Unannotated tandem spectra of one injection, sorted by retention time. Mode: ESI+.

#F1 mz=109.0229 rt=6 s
strong (>30%): 86.0070
medium (5-30%): 77.0018 79.0185 88.0048 95.0122
weak (<5%): 56.9655 74.9983 88.0236 89.0028 97.0101

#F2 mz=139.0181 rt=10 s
strong (>30%): 56.9656 115.9704
medium (5-30%): 79.9494 97.9918 113.9642 116.0021 121.0401
weak (<5%): 72.9378 84.9604 97.0765 97.9601 98.0970 111.0920 131.9743

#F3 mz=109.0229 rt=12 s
strong (>30%): 86.0070
medium (5-30%): 77.0018 79.0185 88.0048 95.0122
weak (<5%): 56.9656 70.0131 74.9983 88.0238 89.0026 97.0101 98.0077

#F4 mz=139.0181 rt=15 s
strong (>30%): 56.9656 115.9705
medium (5-30%): 79.9496 84.9605 97.9918 111.0921 113.9641 121.0400
weak (<5%): 72.9378 97.0765 97.9600 98.0970 116.0022 131.9743

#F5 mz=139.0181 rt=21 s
strong (>30%): 56.9656 115.9703
medium (5-30%): 79.9495 97.9918 111.0921 113.9640 116.0023 121.0400
weak (<5%): 72.9377 84.9602 97.0764 98.0969 116.9721 131.9744

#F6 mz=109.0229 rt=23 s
strong (>30%): 86.0070
medium (5-30%): 77.0017 79.0185 88.0047 95.0122
weak (<5%): 56.9656 74.9983 88.0236 89.0025

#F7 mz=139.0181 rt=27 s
strong (>30%): 56.9656 115.9704
medium (5-30%): 79.9495 97.9919 113.9641 116.0023 121.0399
weak (<5%): 72.9378 84.9602 97.0765 97.9601 98.0970 111.0923 131.9752

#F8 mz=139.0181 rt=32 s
strong (>30%): 56.9656 115.9704
medium (5-30%): 79.9495 97.9919 113.9641 121.0400
weak (<5%): 72.9379 84.9604 97.0766 97.9599 98.0969 111.0923 116.0020 131.9743

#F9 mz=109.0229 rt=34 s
strong (>30%): 86.0070
medium (5-30%): 77.0018 79.0186 95.0123
weak (<5%): 56.9655 74.9982 88.0049 88.0238 89.0027 97.0102

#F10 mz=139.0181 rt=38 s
strong (>30%): 56.9656 115.9704
medium (5-30%): 79.9496 97.9918 111.0921 113.9640 121.0400
weak (<5%): 72.9378 84.9602 97.0763 97.9599 98.0969 116.0020 131.9745

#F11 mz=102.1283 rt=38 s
strong (>30%): 56.9656 79.0185 88.0238 102.1282
medium (5-30%): 70.0133 74.0972
weak (<5%): 58.0659 61.0405 85.0291 97.0290

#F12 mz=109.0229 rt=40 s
strong (>30%): 86.0070
medium (5-30%): 77.0017 79.0184 88.0049 95.0123
weak (<5%): 56.9655 74.9982 88.0236 89.0026 97.0100 98.0076 98.0142

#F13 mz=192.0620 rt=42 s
strong (>30%): 110.0091 128.0195
medium (5-30%): 146.0299
weak (<5%): 68.9828 82.0144 86.9932 100.0249 151.0354

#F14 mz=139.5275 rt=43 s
strong (>30%): 110.0091 128.0195
medium (5-30%): 68.9829 82.0145 86.9933 100.0249 105.0037 118.0352 129.0205
weak (<5%): 56.9656 101.0256 111.0099 116.9665

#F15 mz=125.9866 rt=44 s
strong (>30%): 84.9603
medium (5-30%): 84.9119 102.9708 103.0148 109.0764
weak (<5%): 56.9656 82.0145 100.0249 102.0220

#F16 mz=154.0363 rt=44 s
strong (>30%): 102.0224 130.0169 131.0204
medium (5-30%): 70.9804 84.0119 85.0152 88.9907 103.0256 107.0013 112.0067 113.0098 120.0329 148.0270 149.0310

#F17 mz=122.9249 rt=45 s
strong (>30%): 70.0134 79.0185 82.0144 88.0238 100.0248 122.9247
medium (5-30%): 56.9655 94.9302 118.0353
weak (<5%): 61.0080 86.9934 89.9295 105.0037

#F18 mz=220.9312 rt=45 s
strong (>30%): 90.9773 179.9923
medium (5-30%): 64.0166 89.9411 106.9513 197.9914 198.0037
weak (<5%): 167.9172

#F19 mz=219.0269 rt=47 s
strong (>30%): 219.0262
medium (5-30%): 130.0863
weak (<5%): 98.9672 104.0709

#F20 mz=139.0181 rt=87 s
strong (>30%): 56.9656 122.0684
medium (5-30%): 97.9918 111.0919 113.9640 115.9704 121.0399
weak (<5%): 79.9495 83.0495 93.0703 97.0765 98.0970 116.0024 131.9744

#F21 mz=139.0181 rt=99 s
strong (>30%): 56.9656
medium (5-30%): 97.9918 113.9641 115.9703 116.0022 121.0399 122.0684
weak (<5%): 79.9494 84.9601 95.0499 97.0765 98.0969 111.0920 129.9527

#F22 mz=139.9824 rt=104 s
strong (>30%): 116.9664 139.9822
medium (5-30%): 80.9457 98.9560 98.9847
weak (<5%): 56.9655

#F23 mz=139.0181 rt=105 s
strong (>30%): 56.9656
medium (5-30%): 97.9918 113.9641 115.9704 121.0399 122.0685
weak (<5%): 55.9352 79.9495 84.9603 95.0497 97.0765 98.0969 111.0918 116.0020

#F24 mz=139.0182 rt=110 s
strong (>30%): 56.9656
medium (5-30%): 97.9918 113.9641 115.9705 121.0399 122.0684
weak (<5%): 79.9494 84.9602 97.0765 98.0967 111.0920 116.0022 116.9723 129.9528

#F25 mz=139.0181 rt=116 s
strong (>30%): 56.9656 115.9703
medium (5-30%): 97.9919 113.9640 116.0023 121.0399 122.0684
weak (<5%): 79.9494 84.9601 93.0704 97.0763 98.0968 111.0919 131.9744

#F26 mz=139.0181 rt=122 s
strong (>30%): 56.9656
medium (5-30%): 97.9918 113.9641 115.9703 121.0400 122.0683
weak (<5%): 72.9379 79.9494 84.9603 97.0766 98.0969 111.0921 116.0025 129.9526

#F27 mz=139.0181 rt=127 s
strong (>30%): 56.9656
medium (5-30%): 79.9496 97.9918 113.9641 115.9704 121.0398 122.0683
weak (<5%): 72.9379 84.9601 97.0766 98.0970 111.0920 116.0023 131.9744

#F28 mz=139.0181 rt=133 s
strong (>30%): 56.9656
medium (5-30%): 97.9918 113.9639 115.9704 121.0400 122.0686
weak (<5%): 79.9496 84.9603 97.0765 97.9600 111.0921 116.0023 129.9532 131.9746

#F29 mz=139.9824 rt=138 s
strong (>30%): 116.9665 139.9823
medium (5-30%): 80.9457 98.9561
weak (<5%): 98.9847

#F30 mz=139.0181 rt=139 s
strong (>30%): 56.9656 115.9704
medium (5-30%): 79.9496 97.9918 113.9641 116.0023 121.0399 122.0684
weak (<5%): 84.9603 97.0766 97.9599 98.0970 111.0920 129.9530

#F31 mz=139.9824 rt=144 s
strong (>30%): 116.9665 139.9823
medium (5-30%): 80.9457 98.9562
weak (<5%): 98.9847

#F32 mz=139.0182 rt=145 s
strong (>30%): 56.9656 115.9704
medium (5-30%): 97.9918 113.9640 121.0401 122.0687
weak (<5%): 79.9494 84.9601 97.0766 97.9600 98.0968 111.0919 116.0022 131.9744

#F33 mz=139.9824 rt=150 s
strong (>30%): 116.9665 139.9823
medium (5-30%): 80.9457 98.9561
weak (<5%): 98.9847

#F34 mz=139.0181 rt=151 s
strong (>30%): 56.9656 115.9704
medium (5-30%): 79.9494 97.9919 113.9638 121.0399
weak (<5%): 72.9379 84.9603 97.0766 98.0970 111.0921 116.0019 122.0686 131.9745

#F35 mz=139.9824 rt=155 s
strong (>30%): 116.9665 139.9823
medium (5-30%): 80.9457 98.9560
weak (<5%): 98.9848

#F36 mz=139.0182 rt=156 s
strong (>30%): 56.9656 115.9704
medium (5-30%): 79.9497 97.9919 113.9640 121.0401 122.0682
weak (<5%): 84.9603 97.0766 97.9601 98.0969 111.0920 116.0025 129.9528

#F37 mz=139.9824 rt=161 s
strong (>30%): 116.9665 139.9823
medium (5-30%): 80.9457 98.9561
weak (<5%): 98.9847

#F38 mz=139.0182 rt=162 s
strong (>30%): 56.9656 115.9704
medium (5-30%): 96.0336 97.9919 113.9640 116.0021 121.0400 122.0682
weak (<5%): 72.9379 79.9495 84.9602 105.0391 111.0918 116.9724

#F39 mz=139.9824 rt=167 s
strong (>30%): 116.9665 139.9823
medium (5-30%): 80.9457 98.9560
weak (<5%): 98.9848

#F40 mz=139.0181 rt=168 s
strong (>30%): 56.9656 115.9703
medium (5-30%): 96.0339 97.9919 113.9643 121.0400
weak (<5%): 79.9495 84.9602 97.0763 98.0970 111.0917 116.0021 122.0682 131.9744

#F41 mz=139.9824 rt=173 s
strong (>30%): 116.9665 139.9823
medium (5-30%): 80.9457 98.9561
weak (<5%): 98.9847

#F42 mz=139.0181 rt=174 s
strong (>30%): 56.9656 115.9704
medium (5-30%): 79.9494 97.9919 113.9641 121.0399 122.0685
weak (<5%): 84.9602 97.0766 98.0969 111.0922 116.0023 116.9718 131.9745

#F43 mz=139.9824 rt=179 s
strong (>30%): 116.9666 139.9824
medium (5-30%): 80.9457 98.9562
weak (<5%): 98.9848

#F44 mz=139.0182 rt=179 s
strong (>30%): 56.9656 115.9704
medium (5-30%): 79.9496 97.9920 113.9642 116.0022 121.0400
weak (<5%): 72.9379 84.9603 97.0766 98.0970 111.0918 122.0684 131.9743

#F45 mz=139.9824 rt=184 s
strong (>30%): 116.9665 139.9823
medium (5-30%): 80.9457 98.9561
weak (<5%): 98.9847

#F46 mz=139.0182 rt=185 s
strong (>30%): 56.9656 115.9704
medium (5-30%): 79.9496 97.9920 113.9641 121.0398
weak (<5%): 84.9603 97.0766 97.9601 98.0969 111.0921 116.0025 122.0685 131.9745

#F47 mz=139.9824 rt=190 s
strong (>30%): 116.9666 139.9824
medium (5-30%): 80.9457 98.9562
weak (<5%): 98.9849

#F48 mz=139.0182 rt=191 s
strong (>30%): 56.9656 115.9704
medium (5-30%): 79.9495 97.9919 113.9642 121.0400
weak (<5%): 72.9377 84.9603 97.0765 98.0969 111.0921 116.0024 122.0685 131.9742

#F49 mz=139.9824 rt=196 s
strong (>30%): 116.9665 139.9823
medium (5-30%): 80.9457 98.9561
weak (<5%): 98.9847

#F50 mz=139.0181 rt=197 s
strong (>30%): 56.9656 115.9705
medium (5-30%): 79.9495 97.9920 113.9642 121.0399
weak (<5%): 84.9604 93.0704 97.0765 98.0969 116.0024 116.9720 122.0685 131.9744

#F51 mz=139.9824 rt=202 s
strong (>30%): 116.9665 139.9823
medium (5-30%): 80.9457 98.9560
weak (<5%): 98.9847

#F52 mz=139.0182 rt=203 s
strong (>30%): 56.9656 115.9704
medium (5-30%): 97.9919 113.9640 121.0400
weak (<5%): 79.9497 84.9604 97.0764 111.0921 116.0023 122.0683 131.9744

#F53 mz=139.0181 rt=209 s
strong (>30%): 56.9656 115.9704
medium (5-30%): 79.9494 97.9919 113.9639 121.0399 122.0683
weak (<5%): 72.9379 84.9602 97.0766 98.0970 111.0918 116.0024 131.9744

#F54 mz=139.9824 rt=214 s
strong (>30%): 116.9665 139.9823
medium (5-30%): 80.9457 98.9560
weak (<5%): 98.9848

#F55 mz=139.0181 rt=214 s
strong (>30%): 56.9656 115.9704
medium (5-30%): 97.9919 113.9642 121.0399
weak (<5%): 72.9378 79.9495 84.9601 97.0763 98.0968 111.0920 116.0020 122.0684 131.9742

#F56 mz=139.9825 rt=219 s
strong (>30%): 116.9665 139.9823
medium (5-30%): 80.9457 98.9561
weak (<5%): 98.9846

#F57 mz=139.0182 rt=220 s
strong (>30%): 56.9656 115.9704
medium (5-30%): 79.9494 97.9919 113.9642 121.0399
weak (<5%): 97.0765 97.9598 98.0970 111.0921 116.0022 122.0684 129.9527 131.9747

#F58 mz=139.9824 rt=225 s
strong (>30%): 116.9665 139.9823
medium (5-30%): 80.9457 98.9561
weak (<5%): 98.9847

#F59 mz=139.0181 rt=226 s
strong (>30%): 56.9656 115.9704
medium (5-30%): 97.9918 113.9639 121.0399
weak (<5%): 79.9494 84.9603 93.0704 97.0766 98.0972 111.0920 116.0020 122.0685 131.9746

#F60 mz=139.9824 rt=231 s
strong (>30%): 116.9665 139.9823
medium (5-30%): 80.9457 98.9561

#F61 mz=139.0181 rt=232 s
strong (>30%): 56.9656 115.9704
medium (5-30%): 97.9919 113.9641 116.0023 121.0399
weak (<5%): 72.9379 79.9495 84.9604 97.0764 97.9599 98.0968 111.0920 131.9745

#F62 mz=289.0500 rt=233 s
strong (>30%): 261.0547 279.0654
medium (5-30%): 183.0430 217.0650 237.9083 243.0437 272.0668 289.0501
weak (<5%): 84.9603 182.0384 192.0327 215.0486 235.0754 265.9035

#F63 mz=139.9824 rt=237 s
strong (>30%): 116.9665 139.9823
medium (5-30%): 80.9457 98.9560
weak (<5%): 98.9848

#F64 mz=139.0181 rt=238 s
strong (>30%): 56.9656
medium (5-30%): 97.9919 113.9640 115.9704 116.0025 121.0400
weak (<5%): 72.9379 79.9494 84.9602 93.0704 97.0765 111.0920 122.0683 131.9747

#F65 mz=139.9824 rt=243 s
strong (>30%): 116.9664 139.9822
medium (5-30%): 80.9457 98.9561
weak (<5%): 98.9846

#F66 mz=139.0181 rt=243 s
strong (>30%): 56.9656 115.9704
medium (5-30%): 97.9919 113.9643 121.0401
weak (<5%): 72.9377 79.9495 97.0765 98.0969 111.0920 116.0022 122.0684 131.9745

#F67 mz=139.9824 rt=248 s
strong (>30%): 116.9665 139.9823
medium (5-30%): 80.9457 98.9561
weak (<5%): 98.9848

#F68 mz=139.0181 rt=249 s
strong (>30%): 56.9656 115.9704
medium (5-30%): 79.9495 97.9919 113.9642 121.0399
weak (<5%): 97.0763 97.9600 98.0969 111.0920 116.0021 116.9723 122.0683 131.9747

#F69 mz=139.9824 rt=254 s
strong (>30%): 116.9665 139.9823
medium (5-30%): 80.9457 98.9561
weak (<5%): 98.9846

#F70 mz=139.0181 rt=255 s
strong (>30%): 56.9656
medium (5-30%): 97.9919 113.9642 115.9704 121.0400
weak (<5%): 79.9494 93.0704 97.0766 98.0968 111.0920 116.0019 122.0683 131.9745

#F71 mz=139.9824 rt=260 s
strong (>30%): 116.9665 139.9823
medium (5-30%): 80.9457 98.9561

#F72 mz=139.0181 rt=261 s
strong (>30%): 56.9656 115.9703
medium (5-30%): 97.9918 113.9639 116.0020 121.0397
weak (<5%): 79.9496 93.0701 97.0763 97.9599 98.0969 111.0918 122.0680 131.9744

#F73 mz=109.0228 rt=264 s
strong (>30%): 86.0070
medium (5-30%): 74.9983 77.0017 95.0122
weak (<5%): 56.9655 79.0185 88.0048 88.0237 89.0025 97.0100 98.0141

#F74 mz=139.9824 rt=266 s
strong (>30%): 116.9665 139.9823
medium (5-30%): 80.9457 98.9561
weak (<5%): 56.9656 98.9847

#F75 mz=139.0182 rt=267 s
strong (>30%): 56.9656
medium (5-30%): 97.9919 111.0445 113.9640 115.9704 116.0022 121.0400
weak (<5%): 65.0393 72.9379 79.9497 93.0341 98.0968 122.0684 131.9745

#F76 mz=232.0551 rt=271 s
strong (>30%): 147.0441 193.0021
medium (5-30%): 98.9757 115.0546 116.0579 119.0494 154.0733 156.0891 174.9914 182.0683 186.0995 200.0787 214.0943
weak (<5%): 172.0840

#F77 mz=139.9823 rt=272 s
strong (>30%): 116.9664 139.9822
medium (5-30%): 80.9456 98.9560
weak (<5%): 74.0972 98.9845

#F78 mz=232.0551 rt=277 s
strong (>30%): 116.0578 147.0441 186.0996 193.0021
medium (5-30%): 98.9758 115.0546 119.0494 130.0733 154.0733 156.0889 174.9916 182.0682 200.0784 214.0943

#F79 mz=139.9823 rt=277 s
strong (>30%): 116.9664 139.9822
medium (5-30%): 80.9456 98.9560

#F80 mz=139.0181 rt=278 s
strong (>30%): 56.9656
medium (5-30%): 97.9918 113.9641 115.9703 116.0020 121.0399
weak (<5%): 79.9495 111.0444 111.0921 122.0684 131.9743

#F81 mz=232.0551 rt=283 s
strong (>30%): 147.0441 193.0021
medium (5-30%): 98.9758 115.0546 116.0579 119.0495 154.0732 156.0891 174.9915 182.0683 186.0997 214.0943
weak (<5%): 116.9862 148.0474

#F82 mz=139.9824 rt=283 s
strong (>30%): 116.9664 139.9822
medium (5-30%): 80.9457 98.9560

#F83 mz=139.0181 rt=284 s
strong (>30%): 56.9656
medium (5-30%): 97.9918 113.9641 115.9703 116.0020 121.0400
weak (<5%): 79.9495 97.9600 98.0969 111.0445 111.0921 122.0683 131.9741

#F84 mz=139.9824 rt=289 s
strong (>30%): 116.9664 139.9823
medium (5-30%): 80.9457 98.9560
weak (<5%): 56.9656 98.9847

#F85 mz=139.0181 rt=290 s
strong (>30%): 56.9656 121.0287
medium (5-30%): 97.9919 113.9642 115.9704 121.0399
weak (<5%): 72.9378 79.9495 97.9602 98.0971 111.0923 116.0024 122.0685 131.9747

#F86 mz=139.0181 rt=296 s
strong (>30%): 56.9656 121.0287
medium (5-30%): 97.9919 113.9640 115.9703 121.0398
weak (<5%): 72.9379 79.9493 97.0765 98.0969 111.0921 116.0025 122.0683 131.9743

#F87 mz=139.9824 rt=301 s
strong (>30%): 116.9665 139.9823
medium (5-30%): 80.9457 98.9560
weak (<5%): 98.9845

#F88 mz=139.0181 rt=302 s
strong (>30%): 56.9656
medium (5-30%): 97.9918 113.9640 115.9703 121.0297 121.0397
weak (<5%): 72.9378 79.9494 93.0705 98.0969 111.0919 116.0024 122.0684 131.9745

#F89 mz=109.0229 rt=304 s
strong (>30%): 86.0070
medium (5-30%): 77.0017 95.0121
weak (<5%): 74.9982 79.0185 88.0049 88.0237

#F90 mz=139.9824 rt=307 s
strong (>30%): 116.9665 139.9823
medium (5-30%): 80.9457 98.9560
weak (<5%): 98.9846

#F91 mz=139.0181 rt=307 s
strong (>30%): 56.9656
medium (5-30%): 97.9919 113.9642 115.9704 116.0023 121.0400
weak (<5%): 72.9379 79.9496 97.0766 97.9600 111.0920 122.0686 131.9743

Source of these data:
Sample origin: Piper sarmentosum
MS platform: Q Exactive
Material: leaf
Project: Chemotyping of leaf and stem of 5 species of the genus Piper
